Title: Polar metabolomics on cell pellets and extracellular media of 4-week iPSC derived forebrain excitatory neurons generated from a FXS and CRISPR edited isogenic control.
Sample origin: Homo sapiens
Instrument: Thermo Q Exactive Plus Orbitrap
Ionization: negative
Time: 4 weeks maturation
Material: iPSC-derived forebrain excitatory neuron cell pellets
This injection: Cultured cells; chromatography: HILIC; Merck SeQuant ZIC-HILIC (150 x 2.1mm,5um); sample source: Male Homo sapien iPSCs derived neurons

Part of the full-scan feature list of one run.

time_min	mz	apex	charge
9.99	146.071	2.1e5	-
9.99	152.046	2.1e5	-
9.99	173.082	2.0e5	-
9.99	116.024	1.9e5	-
9.99	134.071	1.9e5	-
9.99	133.040	1.9e5	-
9.99	184.062	1.8e5	-
9.99	123.019	1.8e5	-
9.99	150.030	1.8e5	-
9.99	138.030	1.7e5	-
9.99	114.018	1.7e5	-
9.99	190.073	1.5e5	-
9.99	201.077	1.5e5	-
9.99	140.045	1.5e5	-
9.99	166.061	1.4e5	-
9.99	110.043	1.4e5	-
9.99	160.062	1.3e5	-
9.99	191.056	1.2e5	-
9.99	178.061	1.2e5	-
9.99	228.089	1.0e5	-
9.99	225.089	9.8e4	-
9.99	159.030	9.6e4	-
10.02	314.881	1.5e5	-
10.04	134.046	6.5e5	-
10.04	96.959	3.5e5	-
10.04	184.985	1.7e5	-
10.06	121.028	3.8e5	-
10.06	259.023	3.0e5	1
10.09	101.023	6.0e5	-
10.14	425.081	3.9e5	1
10.14	629.276	1.8e5	-
10.16	96.008	2.3e5	-
10.16	429.088	1.2e5	-
10.16	615.260	1.9e5	-
10.18	96.959	5.4e5	-
10.18	75.007	3.4e5	-
10.18	146.045	2.5e5	-
10.19	461.028	2.5e5	1
10.19	325.066	1.1e5	1
10.19	423.043	1.1e5	1
10.21	209.030	2.5e5	1
10.21	443.017	2.3e5	1
10.21	151.037	1.0e5	-
10.23	80.964	3.2e5	-
10.23	149.008	2.7e5	-
10.28	101.023	5.7e5	-
10.28	401.051	5.5e5	1
10.28	174.946	5.0e5	-
10.28	143.107	3.8e5	-
10.31	138.970	4.3e5	-
10.31	131.034	1.2e5	-
10.33	168.980	4.2e5	-
10.33	271.058	3.0e5	-
10.35	336.888	1.5e5	-
10.36	234.914	1.3e5	-
10.43	252.924	1.8e5	-
10.43	338.067	1.8e5	1
10.45	109.040	6.5e5	-
10.45	107.035	6.4e5	-
10.45	101.023	5.7e5	-
10.45	91.029	4.1e5	-
10.45	98.023	3.6e5	-
10.45	145.051	2.6e5	-
10.45	92.024	2.0e5	-
10.45	148.051	2.0e5	-
10.45	134.035	1.7e5	-
10.45	175.062	1.2e5	-
10.45	147.067	9.6e4	-
10.48	138.970	4.8e5	1
10.48	236.023	2.6e5	1
10.50	165.040	3.6e5	-
10.50	87.007	2.8e5	-
10.50	254.991	3.7e5	-
10.52	101.023	5.8e5	-
10.52	80.964	3.2e5	-
10.52	288.950	1.1e5	-
10.55	88.987	5.3e5	-
10.55	166.974	1.7e5	-
10.57	91.039	2.5e5	-
10.62	101.023	5.6e5	-
10.62	246.062	1.6e5	1
10.64	74.023	3.8e5	-
10.64	80.964	3.1e5	-
10.67	75.007	3.4e5	-
10.67	633.128	3.8e5	1
10.69	128.034	6.6e5	-
10.69	261.073	5.7e5	1
10.69	667.066	2.3e5	1
10.69	709.118	1.3e5	1
10.69	306.067	1.1e5	2
10.72	101.023	5.5e5	-
10.74	80.964	3.5e5	-
10.74	229.046	3.4e5	-
10.77	98.023	3.7e5	1
10.77	131.035	2.7e5	-
10.77	92.024	2.5e5	-
10.77	136.051	2.4e5	-
10.77	108.019	1.4e5	-
10.77	93.008	1.2e5	-
10.77	174.937	1.2e5	-
